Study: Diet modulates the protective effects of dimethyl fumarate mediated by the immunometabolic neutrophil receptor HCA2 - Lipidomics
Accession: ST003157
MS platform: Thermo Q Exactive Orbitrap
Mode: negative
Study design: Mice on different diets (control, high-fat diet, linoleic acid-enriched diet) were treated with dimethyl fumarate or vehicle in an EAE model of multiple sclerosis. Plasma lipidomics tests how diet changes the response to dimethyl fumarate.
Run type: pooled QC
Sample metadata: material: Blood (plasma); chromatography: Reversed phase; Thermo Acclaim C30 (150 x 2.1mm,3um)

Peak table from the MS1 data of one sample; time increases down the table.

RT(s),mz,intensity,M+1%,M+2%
77,1167.612,1.5e5,-,-
77,261.061,8.8e4,-,-
80,333.007,1.9e5,-,-
82,321.043,4.4e5,-,-
82,418.999,3.1e5,-,-
82,574.239,2.9e5,-,-
85,582.271,5.7e5,-,-
85,351.021,4.6e5,-,-
85,398.101,4.6e5,-,-
85,352.996,3.0e5,-,-
85,366.985,2.7e5,-,-
85,269.075,2.2e5,-,-
85,496.274,2.1e5,-,-
85,368.984,1.2e5,-,-
85,291.066,8.9e4,-,-
88,347.003,4.9e5,-,-
88,273.073,3.1e5,-,-
88,348.998,1.7e5,-,-
88,313.052,1.5e5,-,-
88,361.201,1.4e5,-,-
88,311.019,9.2e4,-,-
91,279.127,2.6e5,-,-
91,681.056,2.1e5,-,-
91,449.275,2.1e5,-,-
91,643.104,1.8e5,-,-
91,359.189,1.2e5,-,-
91,283.025,6.7e4,-,-
93,283.155,4.5e5,17,-
93,439.246,4.2e5,39,40
93,649.120,2.2e5,37,-
93,331.191,1.9e5,-,-
93,731.035,1.8e5,30,-
93,753.021,1.1e5,-,-
93,305.143,7.7e4,-,-
95,315.127,2.6e5,-,-
95,725.024,1.9e5,-,-
95,747.006,1.9e5,-,-
95,1039.095,1.3e5,-,-
95,979.161,1.2e5,-,-
95,1001.143,1.1e5,-,-
95,1023.126,1.1e5,-,-
95,762.979,1.1e5,-,-
95,388.977,4.6e4,-,-
96,497.167,4.1e5,24,-
96,665.088,2.8e5,27,-
96,687.072,2.8e5,21,-
96,309.040,2.3e5,-,-
96,693.083,2.1e5,-,-
96,671.102,1.8e5,-,-
96,405.264,1.7e5,-,-
96,556.325,1.7e5,-,-
96,627.138,1.5e5,-,-
96,715.065,9.3e4,-,-
96,298.009,6.3e4,-,-
96,1045.107,6.0e4,-,-
98,709.054,2.3e5,-,-
98,605.156,1.6e5,-,-
98,501.321,1.4e5,-,-
98,343.003,1.1e5,-,-
98,346.055,1.1e5,-,-
98,1032.072,9.2e4,-,-
98,343.973,8.7e4,-,-
98,1010.092,7.7e4,-,-
98,1016.105,7.3e4,-,-
98,740.993,7.2e4,-,-
101,313.238,2.0e5,-,-
101,431.220,1.8e5,-,-
101,309.170,1.4e5,-,-
101,703.039,1.4e5,-,-
101,658.067,1.4e5,-,-
101,256.015,9.1e4,-,-
101,425.016,6.5e4,-,-
101,353.010,5.5e4,-,-
103,395.243,3.0e5,27,-
103,293.175,2.2e5,20,-
103,433.217,7.5e4,-,-
103,1070.025,7.4e4,-,-
103,973.147,4.5e4,-,-
103,988.109,4.0e4,-,-
104,680.049,1.4e5,-,-
104,702.032,1.0e5,-,-
104,761.354,9.7e4,-,-
104,491.337,9.3e4,-,-
104,696.018,8.4e4,-,-
104,263.165,6.2e4,-,-
104,329.038,4.4e4,-,-
104,329.152,4.3e4,-,-
104,1064.013,4.0e4,-,-
104,511.182,3.6e4,-,-
105,311.222,1.4e5,-,-
105,257.176,8.7e4,-,-
105,434.972,4.9e4,-,-
105,341.196,3.9e4,-,-
105,269.175,3.8e4,-,-
107,420.218,1.7e5,27,-
107,349.238,1.0e5,-,-
107,267.113,6.2e4,-,-
107,391.285,4.4e4,-,-
107,486.987,3.7e4,-,-
108,424.247,2.7e5,17,-
108,348.233,5.7e4,-,-
108,734.977,3.7e4,-,-
109,281.175,1.1e5,-,-
109,478.198,4.9e4,-,-
109,396.215,3.8e4,-,-
112,724.015,5.9e4,-,-
112,1025.053,5.8e4,-,-
114,343.062,6.5e4,-,-
114,685.288,5.0e4,-,-
114,352.997,4.6e4,-,-
114,510.284,4.5e4,-,-
114,655.442,3.9e4,-,-
115,283.191,1.8e5,15,-
115,710.979,1.2e5,-,-
115,403.065,9.2e4,-,-
115,295.191,8.3e4,-,-
115,1047.036,5.7e4,-,-
115,375.253,5.0e4,-,-
115,623.185,4.3e4,-,-
115,305.031,4.1e4,-,-
117,277.181,2.1e5,16,-
117,315.137,5.2e4,-,-
117,553.285,4.9e4,-,-
117,323.106,4.2e4,-,-
117,651.183,4.1e4,-,-
119,350.125,1.0e5,-,-
119,333.135,6.6e4,-,-
119,377.161,5.7e4,-,-
119,601.203,4.5e4,-,-
119,417.228,4.0e4,-,-
119,321.147,3.8e4,-,-
121,309.207,4.2e4,-,-
122,377.270,2.2e5,24,-
122,457.332,4.2e4,-,-
123,688.998,6.0e4,-,-
125,485.069,1.6e5,24,15
128,610.316,5.6e4,48,-
129,550.294,4.4e4,-,-
130,586.315,4.4e5,37,8
130,326.188,1.6e5,-,-
130,315.254,1.3e5,22,-
130,483.311,5.5e4,-,-
131,309.174,6.1e5,13,-
131,526.294,2.5e5,28,-
131,501.301,4.2e4,-,-
133,643.289,6.5e4,-,-
133,547.957,4.8e4,-,-
135,536.299,5.9e4,37,-
135,285.207,4.8e4,-,-
135,690.003,4.0e4,-,-
137,379.156,7.7e4,-,-
137,630.303,6.3e4,-,-
137,698.290,4.3e4,-,-
138,391.285,5.3e5,28,-
138,580.287,1.9e5,27,-
138,648.274,8.5e4,-,-
138,716.263,6.2e4,-,-
138,811.297,5.9e4,-,-
138,761.507,5.5e4,-,-
138,778.470,5.5e4,-,-
138,802.348,4.8e4,-,-
138,295.228,4.8e4,-,-
138,550.315,4.5e4,-,-
138,277.217,4.1e4,-,-
141,353.200,5.0e5,15,-
141,687.276,7.4e4,-,-
141,1079.632,7.3e4,-,-
141,421.226,5.4e4,-,-
143,595.289,6.1e5,33,-
143,681.321,1.6e5,-,-
143,455.316,1.4e5,37,-
143,1005.617,7.1e4,-,-
145,606.302,2.8e5,-,-
145,429.300,1.7e5,-,-
145,911.328,1.2e5,-,-
145,674.290,1.0e5,-,-
145,582.341,9.6e4,-,-
148,327.232,5.1e5,26,-
148,397.226,4.7e5,-,-
148,1105.647,3.2e5,64,-
148,1179.662,2.5e5,76,-
148,386.237,2.0e5,-,-
148,626.346,1.7e5,-,-
150,1081.646,5.9e5,-,-
150,1057.646,5.8e5,-,-
150,556.325,5.8e5,27,-
150,1223.647,2.9e5,-,-
150,441.252,2.8e5,-,-
150,450.262,2.1e5,-,-
150,656.355,1.3e5,-,-
152,1718.976,5.0e5,111,-
152,1267.635,4.1e5,-,-
152,724.306,3.5e5,-,-
152,603.349,2.8e5,-,-
155,632.356,5.7e5,-,-
155,1787.965,4.9e5,-,-
155,1243.633,4.2e5,82,-
155,1312.623,2.2e5,-,-
157,2146.314,5.4e5,-,-
157,1763.971,3.8e5,-,-
